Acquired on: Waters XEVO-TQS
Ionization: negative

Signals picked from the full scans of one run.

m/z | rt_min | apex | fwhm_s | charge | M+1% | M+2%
455.117 | 6.53 | 3.6e7 | 12 | - | - | -
324.502 | 6.53 | 3.6e7 | 10 | - | - | -
454.925 | 6.53 | 3.4e7 | 12 | - | - | -
455.181 | 6.53 | 3.3e7 | 12 | - | - | -
325.463 | 6.56 | 1.3e8 | 22 | - | - | -
325.527 | 6.56 | 1.3e8 | 22 | - | - | -
325.591 | 6.56 | 1.3e8 | 14 | - | - | -
325.655 | 6.56 | 1.3e8 | 14 | - | - | -
325.719 | 6.56 | 1.3e8 | 14 | - | - | -
325.783 | 6.56 | 1.3e8 | 14 | - | - | -
325.847 | 6.56 | 1.3e8 | 14 | - | - | -
325.911 | 6.56 | 1.3e8 | 10 | - | - | -
325.975 | 6.56 | 1.3e8 | 12 | - | - | -
326.039 | 6.56 | 1.3e8 | 12 | - | - | -
326.103 | 6.56 | 1.3e8 | 14 | - | - | -
326.167 | 6.56 | 1.3e8 | 14 | - | - | -
326.231 | 6.56 | 1.3e8 | 14 | - | - | -
326.295 | 6.56 | 1.3e8 | 12 | - | - | -
326.359 | 6.56 | 1.3e8 | 12 | - | - | -
326.423 | 6.56 | 1.3e8 | 10 | - | - | -
326.487 | 6.56 | 1.3e8 | 10 | - | - | -
326.551 | 6.56 | 1.3e8 | 10 | - | - | -
324.630 | 6.56 | 1.3e8 | 14 | - | - | -
324.695 | 6.56 | 1.3e8 | 22 | - | - | -
324.759 | 6.56 | 1.3e8 | 22 | - | - | -
324.823 | 6.56 | 1.3e8 | 22 | - | - | -
324.566 | 6.56 | 1.3e8 | 12 | - | - | -
326.743 | 6.56 | 9.9e7 | 10 | - | - | -
327.192 | 6.56 | 9.9e7 | 10 | - | - | -
327.064 | 6.56 | 9.7e7 | 10 | - | - | -
327.320 | 6.56 | 8.8e7 | 10 | - | - | -
327.384 | 6.56 | 8.4e7 | 10 | - | - | -
327.512 | 6.56 | 5.9e7 | 10 | - | - | -
339.741 | 6.76 | 1.3e8 | 12 | - | - | -
339.869 | 6.76 | 1.3e8 | 10 | - | - | -
340.254 | 6.76 | 1.3e8 | 10 | - | - | -
340.126 | 6.76 | 1.3e8 | 10 | - | - | -
339.997 | 6.76 | 1.3e8 | 10 | - | - | -
340.318 | 6.76 | 1.3e8 | 12 | - | - | -
340.061 | 6.76 | 1.3e8 | 12 | - | - | -
340.189 | 6.76 | 1.3e8 | 10 | - | - | -
339.805 | 6.76 | 1.3e8 | 10 | - | - | -
339.933 | 6.76 | 1.3e8 | 12 | - | - | -
340.382 | 6.76 | 1.3e8 | 10 | - | - | -
340.446 | 6.76 | 1.2e8 | 10 | - | - | -
340.510 | 6.76 | 1.0e8 | 10 | - | - | -
340.574 | 6.76 | 8.8e7 | 10 | - | - | -
340.638 | 6.76 | 7.4e7 | 10 | - | - | -
340.702 | 6.76 | 6.1e7 | 10 | - | - | -
341.150 | 6.76 | 5.4e7 | 10 | - | - | -
341.214 | 6.76 | 5.2e7 | 12 | - | - | -
340.830 | 6.76 | 5.2e7 | 10 | - | - | -
340.766 | 6.76 | 5.1e7 | 10 | - | - | -
564.276 | 6.76 | 5.1e7 | 8 | - | - | -
341.086 | 6.76 | 5.0e7 | 12 | - | - | -
341.278 | 6.76 | 4.9e7 | 10 | - | - | -
564.020 | 6.76 | 4.8e7 | 8 | - | - | -
564.468 | 6.76 | 4.8e7 | 8 | - | - | -
341.342 | 6.76 | 4.6e7 | 8 | - | - | -
341.406 | 6.76 | 4.6e7 | 10 | - | - | -
341.022 | 6.76 | 4.6e7 | 10 | - | - | -
341.470 | 6.76 | 4.3e7 | 8 | - | - | -
564.532 | 6.76 | 4.2e7 | 6 | - | - | -
563.892 | 6.76 | 4.1e7 | 8 | - | - | -
563.956 | 6.76 | 4.0e7 | 8 | - | - | -
340.894 | 6.76 | 3.9e7 | 10 | - | - | -
340.958 | 6.76 | 3.8e7 | 12 | - | - | -
338.717 | 6.80 | 1.3e8 | 14 | - | - | -
338.781 | 6.80 | 1.3e8 | 14 | - | - | -
338.845 | 6.80 | 1.3e8 | 14 | - | - | -
338.909 | 6.80 | 1.3e8 | 14 | - | - | -
338.973 | 6.80 | 1.3e8 | 16 | - | - | -
339.037 | 6.80 | 1.3e8 | 14 | - | - | -
339.101 | 6.80 | 1.3e8 | 16 | - | - | -
339.165 | 6.80 | 1.3e8 | 16 | - | - | -
339.229 | 6.80 | 1.3e8 | 16 | - | - | -
339.293 | 6.80 | 1.3e8 | 16 | - | - | -
338.653 | 6.80 | 1.3e8 | 14 | - | - | -
339.357 | 6.80 | 1.3e8 | 14 | - | - | -
339.485 | 6.80 | 1.3e8 | 14 | - | - | -
339.549 | 6.80 | 1.3e8 | 14 | - | - | -
339.613 | 6.80 | 1.3e8 | 14 | - | - | -
339.677 | 6.80 | 1.3e8 | 10 | - | - | -
339.421 | 6.80 | 1.3e8 | 14 | - | - | -
338.589 | 6.80 | 1.0e8 | 10 | - | - | -
539.820 | 6.97 | 1.3e8 | 6 | - | - | -
539.884 | 6.97 | 1.3e8 | 8 | - | - | -
540.012 | 6.97 | 1.3e8 | 6 | - | - | -
540.076 | 6.97 | 1.3e8 | 6 | - | - | -
540.140 | 6.97 | 1.3e8 | 6 | - | - | -
540.204 | 6.97 | 1.3e8 | 6 | - | - | -
540.268 | 6.97 | 1.3e8 | 6 | - | - | -
540.332 | 6.97 | 1.3e8 | 6 | - | - | -
540.396 | 6.97 | 1.3e8 | 6 | - | - | -
540.460 | 6.97 | 1.3e8 | 6 | - | - | -
540.524 | 6.97 | 1.3e8 | 6 | - | - | -
540.588 | 6.97 | 1.3e8 | 8 | - | - | -
539.948 | 6.97 | 1.3e8 | 6 | - | - | -
540.652 | 6.97 | 1.3e8 | 6 | - | - | -
540.716 | 6.97 | 1.3e8 | 6 | - | - | -
